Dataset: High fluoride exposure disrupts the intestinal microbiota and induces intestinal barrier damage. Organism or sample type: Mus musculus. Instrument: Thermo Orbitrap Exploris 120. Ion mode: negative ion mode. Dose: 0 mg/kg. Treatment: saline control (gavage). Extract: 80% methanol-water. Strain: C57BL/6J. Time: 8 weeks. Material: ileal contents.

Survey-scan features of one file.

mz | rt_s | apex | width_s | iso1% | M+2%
136.8913 | 271 | 1.4e6 | 14 | - | -
473.2564 | 271 | 1.2e6 | 3 | - | -
465.3210 | 271 | 1.1e6 | 3 | - | -
807.5029 | 271 | 9.4e5 | 2 | 50 | -
197.8075 | 271 | 9.2e5 | 4 | - | -
481.2073 | 271 | 8.2e5 | 8 | - | -
318.1737 | 271 | 8.1e5 | 4 | - | -
321.1701 | 271 | 6.5e5 | 2 | - | -
513.2900 | 271 | 4.9e5 | 3 | - | -
561.3091 | 271 | 4.2e6 | 7 | 33 | -
481.3161 | 271 | 3.4e6 | 2 | 30 | -
499.2718 | 271 | 3.1e6 | 3 | - | -
529.7722 | 271 | 2.8e6 | 1 | - | -
596.1983 | 271 | 1.6e6 | 3 | 45 | -
525.3034 | 271 | 1.2e6 | 6 | - | -
479.3009 | 271 | 1.1e6 | 3 | 32 | -
979.5924 | 271 | 8.2e5 | 2 | 89 | -
868.5567 | 271 | 8.1e5 | 1 | - | -
521.2740 | 271 | 7.3e5 | 2 | - | -
554.3453 | 271 | 5.9e5 | 2 | - | -
419.2272 | 271 | 5.2e5 | 3 | - | -
961.5800 | 271 | 4.2e6 | 2 | 61 | -
888.5833 | 271 | 1.5e6 | 2 | 72 | -
324.1809 | 271 | 9.2e5 | 2 | - | -
513.3421 | 271 | 8.9e5 | 3 | - | -
996.6068 | 271 | 7.7e5 | 1 | - | -
506.3470 | 271 | 6.5e5 | 2 | - | -
994.5929 | 271 | 5.9e5 | 1 | - | -
929.6089 | 272 | 4.3e6 | 1 | 61 | 22
572.3245 | 272 | 1.0e6 | 5 | - | -
702.8869 | 272 | 9.2e5 | 2 | - | -
527.2947 | 272 | 8.1e5 | 2 | - | -
526.2822 | 272 | 6.0e5 | 4 | - | -
483.2757 | 272 | 5.1e5 | 6 | - | -
366.0362 | 272 | 1.9e6 | 6 | - | -
733.4139 | 272 | 1.9e6 | 1 | 81 | -
541.2103 | 272 | 3.2e6 | 2 | 28 | -
283.1544 | 272 | 3.2e6 | 2 | 20 | -
909.0452 | 272 | 2.8e6 | 6 | 110 | -
90.6174 | 272 | 2.5e6 | 1 | - | -
706.4063 | 272 | 1.9e6 | 6 | - | -
940.5884 | 272 | 1.3e6 | 7 | 48 | -
99.5033 | 272 | 9.5e5 | 1 | - | -
655.4036 | 272 | 6.1e5 | 2 | - | -
231.9311 | 272 | 5.1e5 | 6 | - | -
99.6149 | 272 | 4.9e5 | 4 | - | -
507.2235 | 272 | 1.1e6 | 3 | - | -
373.1681 | 272 | 1.0e6 | 8 | - | -
625.3581 | 272 | 6.8e5 | 4 | - | -
425.2273 | 272 | 6.4e5 | 4 | - | -
878.5127 | 272 | 6.2e5 | 5 | - | -
560.2711 | 272 | 5.6e5 | 4 | - | -
113.3201 | 272 | 5.3e5 | 3 | - | -
851.5431 | 273 | 4.1e6 | 6 | - | -
815.4874 | 273 | 3.2e6 | 2 | 44 | -
815.6667 | 273 | 2.8e6 | 2 | 54 | -
819.5773 | 273 | 2.6e6 | 3 | - | -
454.3296 | 273 | 1.3e6 | 6 | - | -
113.3223 | 273 | 1.2e6 | 5 | - | -
548.2301 | 273 | 7.3e5 | 3 | - | -
508.2070 | 273 | 3.4e6 | 3 | - | -
385.1314 | 273 | 3.4e6 | 8 | - | -
830.5504 | 273 | 1.8e6 | 4 | - | -
611.4236 | 273 | 1.3e6 | 2 | 71 | -
457.2251 | 273 | 6.3e5 | 5 | - | -
675.2080 | 273 | 5.4e5 | 3 | - | -
363.2164 | 273 | 2.1e6 | 3 | 36 | -
400.1793 | 273 | 8.7e5 | 4 | - | -
854.5423 | 273 | 8.4e5 | 5 | - | -
868.5563 | 273 | 6.3e5 | 2 | - | -
279.1261 | 273 | 5.0e5 | 3 | - | -
456.2934 | 274 | 4.2e6 | 7 | - | -
891.4914 | 274 | 3.0e6 | 2 | 43 | -
856.5925 | 274 | 2.1e6 | 3 | 69 | -
771.5031 | 274 | 1.6e6 | 2 | 61 | -
90.1713 | 274 | 1.4e6 | 2 | - | -
565.3021 | 274 | 1.1e6 | 3 | - | -
476.3005 | 274 | 9.3e5 | 3 | - | -
463.1965 | 274 | 8.5e5 | 4 | - | -
402.1949 | 274 | 7.8e5 | 6 | - | -
533.3045 | 274 | 6.5e5 | 4 | - | -
911.0486 | 274 | 6.5e5 | 2 | - | -
481.1498 | 274 | 5.7e5 | 4 | - | -
829.5458 | 274 | 3.3e6 | 4 | - | -
852.5463 | 274 | 2.7e6 | 6 | - | -
807.5037 | 274 | 1.4e6 | 2 | 54 | -
935.5541 | 274 | 9.8e5 | 3 | 78 | -
348.1841 | 274 | 8.4e5 | 5 | - | -
422.2617 | 274 | 5.9e5 | 2 | - | -
773.3173 | 274 | 5.8e5 | 2 | - | -
223.1005 | 274 | 5.7e5 | 6 | - | -
96.9599 | 274 | 5.0e5 | 6 | - | -
342.1734 | 274 | 2.1e6 | 4 | 27 | -
521.1842 | 274 | 1.5e6 | 2 | 37 | -
297.6193 | 274 | 1.3e6 | 3 | - | -
439.2241 | 274 | 1.3e6 | 2 | - | -
381.0270 | 274 | 1.3e6 | 5 | - | -
457.1527 | 274 | 1.1e6 | 5 | - | -
129.0554 | 274 | 9.9e5 | 15 | - | -
475.2667 | 274 | 8.3e5 | 4 | - | -
925.5693 | 274 | 7.7e5 | 7 | - | -
630.3081 | 274 | 6.4e5 | 4 | - | -
503.1727 | 274 | 5.9e5 | 3 | - | -
897.6082 | 274 | 5.5e5 | 2 | - | -
809.5177 | 274 | 1.0e6 | 2 | 63 | -
457.2953 | 274 | 8.9e5 | 6 | - | -
509.3109 | 274 | 8.6e5 | 4 | - | -
908.0375 | 274 | 7.7e5 | 3 | - | -
540.3346 | 274 | 7.4e5 | 6 | - | -
489.3204 | 274 | 5.8e5 | 2 | - | -
661.2756 | 274 | 5.6e5 | 10 | - | -
511.3270 | 275 | 4.0e6 | 2 | 35 | -
465.3216 | 275 | 3.9e6 | 2 | 36 | -
405.2642 | 275 | 3.9e6 | 2 | 33 | -
902.5449 | 275 | 3.1e6 | 2 | 55 | -
836.5879 | 275 | 2.0e6 | 2 | 56 | -
285.2064 | 275 | 1.7e6 | 1 | - | -
869.5762 | 275 | 1.6e6 | 2 | 66 | -
879.5270 | 275 | 1.2e6 | 6 | - | -
900.5291 | 275 | 1.1e6 | 2 | - | -
452.3009 | 275 | 8.1e5 | 3 | - | -
287.6107 | 275 | 7.8e5 | 1 | - | -
463.3055 | 275 | 7.3e5 | 7 | - | -
555.2099 | 275 | 6.7e5 | 1 | - | -
565.2463 | 275 | 5.7e5 | 1 | - | -
441.2397 | 275 | 5.4e5 | 1 | - | -
501.7619 | 275 | 3.9e6 | 7 | - | -
527.2670 | 275 | 3.5e6 | 10 | 37 | 14
295.6084 | 275 | 2.2e6 | 2 | 29 | -
461.2895 | 275 | 2.1e6 | 2 | - | -
568.3276 | 275 | 1.7e6 | 3 | - | -
428.3011 | 275 | 1.4e6 | 1 | - | -
569.3310 | 275 | 1.2e6 | 2 | 37 | -
487.3046 | 275 | 1.0e6 | 4 | - | -
376.2153 | 275 | 1.0e6 | 3 | - | -
702.8871 | 275 | 1.0e6 | 3 | 108 | -
595.2424 | 275 | 9.9e5 | 6 | - | -
498.7437 | 275 | 9.7e5 | 2 | - | -
541.2828 | 275 | 9.6e5 | 4 | 47 | -
964.6151 | 275 | 8.3e5 | 1 | - | -
523.1987 | 275 | 7.2e5 | 3 | - | -
555.2965 | 275 | 7.1e5 | 5 | - | -
321.1701 | 275 | 6.3e5 | 3 | - | -
549.3064 | 275 | 4.9e5 | 1 | - | -
554.2539 | 275 | 1.0e6 | 2 | - | -
567.2976 | 275 | 9.6e5 | 6 | 54 | -
425.2108 | 275 | 9.2e5 | 2 | - | -
100.7315 | 275 | 8.3e5 | 1 | - | -
895.5855 | 275 | 7.8e5 | 3 | - | -
508.2738 | 275 | 6.5e5 | 5 | - | -
520.3625 | 275 | 7.5e5 | 2 | - | -
425.1811 | 275 | 5.8e5 | 3 | - | -
523.2198 | 275 | 5.7e5 | 5 | - | -
818.5281 | 275 | 5.6e5 | 6 | - | -
705.9056 | 276 | 4.3e6 | 6 | - | -
90.6749 | 276 | 3.6e6 | 1 | - | -
470.2749 | 276 | 2.7e6 | 3 | - | -
453.2507 | 276 | 2.2e6 | 6 | - | -
837.5482 | 276 | 1.8e6 | 4 | - | -
285.1702 | 276 | 1.4e6 | 2 | - | -
457.2064 | 276 | 1.0e6 | 2 | - | -
697.9063 | 276 | 1.0e6 | 5 | - | -
655.4038 | 276 | 9.5e5 | 4 | - | -
844.5864 | 276 | 8.2e5 | 3 | 100 | -
926.5725 | 276 | 5.5e5 | 4 | - | -
90.8422 | 276 | 3.4e6 | 2 | - | -
425.2893 | 276 | 2.1e6 | 3 | - | -
370.1681 | 276 | 2.1e6 | 5 | 26 | -
853.5436 | 276 | 1.8e6 | 6 | - | -
889.6057 | 276 | 1.4e6 | 3 | 58 | -
203.8943 | 276 | 1.0e6 | 2 | - | -
383.0792 | 276 | 1.0e6 | 3 | - | -
629.3719 | 276 | 7.8e5 | 3 | 108 | -
823.5621 | 276 | 6.9e5 | 3 | - | -
611.4230 | 276 | 6.7e5 | 2 | 101 | -
440.2091 | 276 | 6.5e5 | 3 | - | -
434.2364 | 276 | 6.4e5 | 15 | - | -
505.2097 | 276 | 6.1e5 | 1 | - | -
204.1447 | 276 | 6.1e5 | 2 | - | -
794.5226 | 276 | 5.8e5 | 6 | - | -
505.3164 | 276 | 5.3e5 | 5 | - | -
815.0604 | 276 | 3.0e6 | 3 | - | -
493.2645 | 276 | 1.2e6 | 5 | 51 | -
411.2019 | 276 | 9.7e5 | 3 | - | -
446.2896 | 276 | 8.1e5 | 3 | - | -
414.1942 | 276 | 7.1e5 | 5 | - | -
607.1290 | 276 | 6.7e5 | 5 | - | -
368.1894 | 276 | 6.0e5 | 2 | - | -
453.2302 | 277 | 1.6e6 | 4 | - | -
696.9057 | 277 | 1.6e6 | 3 | 92 | -
401.2106 | 277 | 1.2e6 | 2 | - | -
386.1352 | 277 | 7.5e5 | 7 | - | -
787.5365 | 277 | 6.7e5 | 2 | - | -
848.0468 | 277 | 6.1e5 | 5 | - | -
135.8944 | 277 | 5.4e5 | 5 | - | -
542.3139 | 277 | 5.3e5 | 3 | - | -
558.3089 | 277 | 2.8e6 | 3 | 39 | -
255.1595 | 277 | 1.2e6 | 2 | - | -
920.5921 | 277 | 1.2e6 | 2 | - | -
464.2108 | 277 | 5.8e5 | 5 | - | -
578.2421 | 277 | 2.1e6 | 3 | 39 | -
502.2616 | 277 | 1.4e6 | 7 | - | -
706.9067 | 277 | 1.0e6 | 6 | - | -
453.0344 | 277 | 8.1e5 | 3 | - | -
432.2210 | 277 | 7.3e5 | 6 | - | -
643.4027 | 277 | 6.4e5 | 3 | - | -
556.2981 | 277 | 5.0e5 | 2 | - | -
540.2991 | 277 | 3.7e6 | 3 | 30 | -
492.7626 | 277 | 1.7e6 | 8 | - | -
946.6065 | 277 | 1.2e6 | 3 | - | -
545.3138 | 277 | 1.1e6 | 4 | - | -
838.5499 | 277 | 1.1e6 | 3 | - | -
538.2821 | 277 | 9.7e5 | 4 | - | -
880.5326 | 277 | 7.6e5 | 5 | - | -
296.1103 | 277 | 6.8e5 | 3 | - | -
571.2922 | 277 | 6.4e5 | 3 | - | -
843.5241 | 277 | 5.8e5 | 3 | - | -
521.3113 | 277 | 5.0e5 | 2 | - | -
899.5501 | 278 | 3.7e6 | 2 | 61 | 27
801.5502 | 278 | 3.5e6 | 2 | 55 | -
481.3150 | 278 | 1.5e6 | 4 | 36 | -
221.5864 | 278 | 1.4e6 | 6 | - | -
423.2737 | 278 | 1.2e6 | 2 | - | -
441.2118 | 278 | 1.2e6 | 2 | - | -
391.2118 | 278 | 1.1e6 | 2 | - | -
600.3209 | 278 | 8.6e5 | 2 | - | -
555.2103 | 278 | 7.7e5 | 2 | - | -
287.6112 | 278 | 7.4e5 | 3 | - | -
425.2282 | 278 | 6.7e5 | 2 | - | -
661.3211 | 278 | 6.3e5 | 2 | - | -
260.1083 | 278 | 6.1e5 | 5 | - | -
554.3474 | 278 | 2.3e6 | 2 | 49 | -
537.2699 | 278 | 2.2e6 | 2 | - | -
136.8913 | 278 | 1.5e6 | 3 | - | -
217.8535 | 278 | 6.8e5 | 3 | - | -
399.1469 | 278 | 6.2e5 | 2 | - | -
449.2538 | 278 | 4.0e6 | 2 | - | -
491.2638 | 278 | 3.6e6 | 2 | 36 | -
511.3270 | 278 | 2.6e6 | 2 | - | -
403.2476 | 278 | 2.4e6 | 2 | 40 | -
465.3217 | 278 | 2.4e6 | 2 | 24 | -
606.3193 | 278 | 2.2e6 | 1 | 50 | 44
510.2888 | 278 | 2.1e6 | 2 | 25 | -
594.2404 | 278 | 2.1e6 | 3 | - | -
439.2689 | 278 | 1.9e6 | 2 | 25 | -
536.3033 | 278 | 1.5e6 | 2 | 53 | -
506.3475 | 278 | 1.5e6 | 2 | - | -
909.5852 | 278 | 1.4e6 | 1 | - | -
786.4329 | 278 | 1.0e6 | 1 | 79 | -
475.2668 | 278 | 7.5e5 | 2 | - | -
511.2729 | 278 | 6.2e5 | 12 | - | -
569.2780 | 278 | 5.4e5 | 3 | - | -
195.8106 | 278 | 5.4e5 | 1 | - | -
670.2675 | 279 | 3.8e6 | 1 | 46 | 14
582.2917 | 279 | 1.7e6 | 2 | 93 | -
469.2794 | 279 | 1.5e6 | 3 | - | -
533.3051 | 279 | 1.4e6 | 2 | - | -
305.1240 | 279 | 1.2e6 | 2 | - | -
964.6147 | 279 | 1.1e6 | 1 | 87 | -
316.6319 | 279 | 9.6e5 | 4 | 37 | -
990.5613 | 279 | 9.3e5 | 1 | - | -
315.6243 | 279 | 8.9e5 | 2 | - | -
892.5580 | 279 | 8.1e5 | 1 | 69 | -
659.3419 | 279 | 7.0e5 | 2 | - | -
516.3079 | 279 | 6.3e5 | 2 | - | -
661.2748 | 279 | 6.1e5 | 3 | - | -
197.8075 | 279 | 5.4e5 | 2 | - | -
216.8533 | 279 | 3.3e6 | 4 | - | -
634.3040 | 279 | 2.6e6 | 2 | 39 | -
330.1373 | 279 | 9.1e5 | 4 | - | -
499.2437 | 279 | 8.5e5 | 2 | - | -
625.3583 | 279 | 7.5e5 | 3 | - | -
641.3528 | 279 | 7.2e5 | 1 | - | -
462.3216 | 279 | 6.8e5 | 1 | - | -
124.5718 | 279 | 5.7e5 | 7 | - | -
893.5075 | 279 | 3.7e6 | 1 | 60 | -
100.5076 | 279 | 3.7e6 | 1 | - | -
884.5870 | 279 | 2.7e6 | 1 | 54 | -
897.5355 | 279 | 2.5e6 | 1 | 62 | -
799.5349 | 279 | 2.3e6 | 1 | - | -
809.5190 | 279 | 2.0e6 | 1 | 64 | -
877.5127 | 279 | 1.8e6 | 1 | 55 | -
951.5463 | 279 | 1.2e6 | 1 | - | -
491.7547 | 279 | 1.1e6 | 1 | - | -
338.1967 | 279 | 7.4e5 | 2 | - | -
942.5804 | 279 | 6.9e5 | 2 | - | -
222.0825 | 279 | 5.2e5 | 6 | - | -
847.5120 | 279 | 3.0e6 | 2 | 51 | -
907.0287 | 279 | 1.8e6 | 2 | - | -
397.0015 | 279 | 8.2e5 | 2 | - | -
112.8184 | 279 | 6.5e5 | 2 | - | -
101.3169 | 279 | 5.8e5 | 1 | - | -
489.2687 | 279 | 5.7e5 | 2 | - | -
132.9232 | 280 | 3.4e6 | 4 | - | -
523.1993 | 280 | 2.7e6 | 3 | 37 | -
812.6374 | 280 | 2.3e6 | 1 | - | -
812.4585 | 280 | 2.0e6 | 1 | - | -
202.8863 | 280 | 1.0e6 | 2 | - | -
203.1369 | 280 | 7.0e5 | 1 | - | -
202.8804 | 280 | 6.6e5 | 2 | - | -
368.1892 | 280 | 1.2e6 | 2 | - | -
792.5075 | 280 | 9.0e5 | 4 | - | -
90.1694 | 280 | 3.1e6 | 3 | - | -
468.2596 | 280 | 2.6e6 | 2 | 31 | -
849.5258 | 281 | 4.4e6 | 3 | 60 | -
392.2102 | 281 | 3.5e6 | 5 | - | -
203.3899 | 281 | 1.0e6 | 4 | - | -
814.5139 | 281 | 3.7e6 | 1 | - | -
90.3934 | 281 | 3.7e6 | 4 | - | -
444.2591 | 281 | 1.8e6 | 4 | - | -
852.5420 | 281 | 1.8e6 | 3 | - | -
467.2293 | 281 | 1.3e6 | 4 | - | -
351.2200 | 281 | 7.4e5 | 3 | - | -
203.6407 | 281 | 5.3e5 | 3 | - | -
129.0191 | 281 | 5.3e5 | 4 | - | -
470.2750 | 281 | 3.4e6 | 3 | 37 | -
445.2528 | 281 | 1.8e6 | 3 | - | -
203.3841 | 281 | 6.6e5 | 3 | - | -
851.5400 | 282 | 3.2e6 | 4 | - | -
908.0373 | 282 | 1.2e6 | 5 | - | -
556.3152 | 282 | 9.4e5 | 1 | - | -
468.2405 | 282 | 9.0e5 | 7 | - | -
393.2131 | 282 | 7.7e5 | 3 | - | -
113.3217 | 282 | 7.0e5 | 2 | - | -
346.1681 | 282 | 2.2e6 | 2 | - | -
853.5416 | 282 | 1.4e6 | 3 | - | -
90.8422 | 282 | 1.2e6 | 3 | - | -
331.1574 | 282 | 8.8e5 | 2 | - | -
90.6750 | 282 | 1.2e6 | 1 | - | -
611.4230 | 282 | 8.0e5 | 1 | - | -
526.2179 | 282 | 3.8e6 | 4 | - | -
704.3971 | 282 | 2.7e6 | 5 | - | -
448.3064 | 283 | 3.0e6 | 3 | 33 | -
873.6056 | 283 | 2.0e6 | 2 | 64 | -
872.5935 | 283 | 1.7e6 | 2 | - | -
100.7316 | 283 | 1.4e6 | 3 | - | -
831.5599 | 283 | 1.1e6 | 2 | - | -
113.3222 | 283 | 8.2e5 | 1 | - | -
100.8430 | 283 | 8.1e5 | 3 | - | -
225.0612 | 283 | 6.7e5 | 13 | - | -
117.0190 | 283 | 6.3e5 | 7 | - | -
299.1317 | 283 | 6.3e5 | 5 | - | -
467.2095 | 283 | 5.8e5 | 6 | - | -
909.0438 | 283 | 1.6e6 | 3 | 84 | -
432.9863 | 283 | 1.1e6 | 3 | - | -
856.5925 | 283 | 9.8e5 | 2 | 57 | -
520.3636 | 283 | 9.4e5 | 2 | - | -
862.6005 | 283 | 6.9e5 | 1 | - | -
351.2198 | 283 | 6.2e5 | 2 | - | -
809.5200 | 283 | 2.1e6 | 4 | 61 | -
962.6004 | 283 | 1.3e6 | 2 | - | -
499.2434 | 283 | 1.3e6 | 6 | - | -
124.5734 | 283 | 1.0e6 | 5 | - | -
696.9041 | 283 | 9.1e5 | 1 | - | -
895.5220 | 283 | 7.5e5 | 4 | - | -
432.2209 | 283 | 6.3e5 | 7 | - | -
508.2742 | 283 | 5.7e5 | 3 | - | -
913.6046 | 283 | 5.4e5 | 4 | - | -
634.3043 | 284 | 2.3e6 | 5 | - | -
465.3218 | 284 | 2.2e6 | 3 | 31 | -
593.3593 | 284 | 1.9e6 | 2 | 23 | -
511.3273 | 284 | 1.7e6 | 2 | 36 | -
647.3413 | 284 | 1.6e6 | 3 | 45 | -
505.3156 | 284 | 1.4e6 | 3 | 26 | -
515.2855 | 284 | 1.3e6 | 6 | - | -
814.3462 | 284 | 1.3e6 | 2 | 48 | -
423.2734 | 284 | 1.1e6 | 3 | - | -
493.2642 | 284 | 1.0e6 | 3 | - | -
607.1286 | 284 | 8.9e5 | 2 | - | -
311.2222 | 284 | 8.6e5 | 2 | - | -
519.3436 | 284 | 7.9e5 | 1 | - | -
317.1334 | 284 | 6.7e5 | 2 | - | -
287.6110 | 284 | 6.7e5 | 2 | - | -
935.5514 | 284 | 5.5e5 | 6 | - | -
136.8913 | 284 | 2.0e6 | 10 | - | -
481.3153 | 284 | 1.6e6 | 3 | - | -
964.6137 | 284 | 1.2e6 | 2 | 53 | -
903.5484 | 284 | 8.5e5 | 4 | - | -
617.3316 | 284 | 8.4e5 | 2 | - | -
997.5822 | 284 | 1.9e6 | 2 | 65 | -
197.8075 | 284 | 1.8e6 | 2 | - | -
540.3351 | 284 | 1.3e6 | 7 | 34 | -
195.8105 | 284 | 9.4e5 | 2 | - | -
305.6256 | 284 | 8.8e5 | 3 | - | -
135.8945 | 284 | 8.1e5 | 3 | - | -
498.7428 | 284 | 8.1e5 | 4 | - | -
199.8045 | 284 | 7.0e5 | 3 | - | -
493.3161 | 284 | 4.9e5 | 6 | - | -
471.3104 | 284 | 2.5e6 | 2 | 37 | -
594.2404 | 284 | 2.1e6 | 8 | 49 | -
316.6317 | 284 | 1.9e6 | 1 | - | -
297.6145 | 284 | 1.9e6 | 10 | 51 | -
517.3165 | 284 | 1.2e6 | 2 | 49 | -
464.3008 | 284 | 8.5e5 | 4 | - | -
499.2525 | 284 | 8.3e5 | 2 | - | -
492.2784 | 284 | 7.9e5 | 6 | - | -
279.7664 | 284 | 6.1e5 | 3 | - | -
291.1596 | 285 | 3.2e6 | 2 | 19 | -
476.2466 | 285 | 3.0e6 | 10 | 29 | -
553.3367 | 285 | 2.1e6 | 3 | - | -
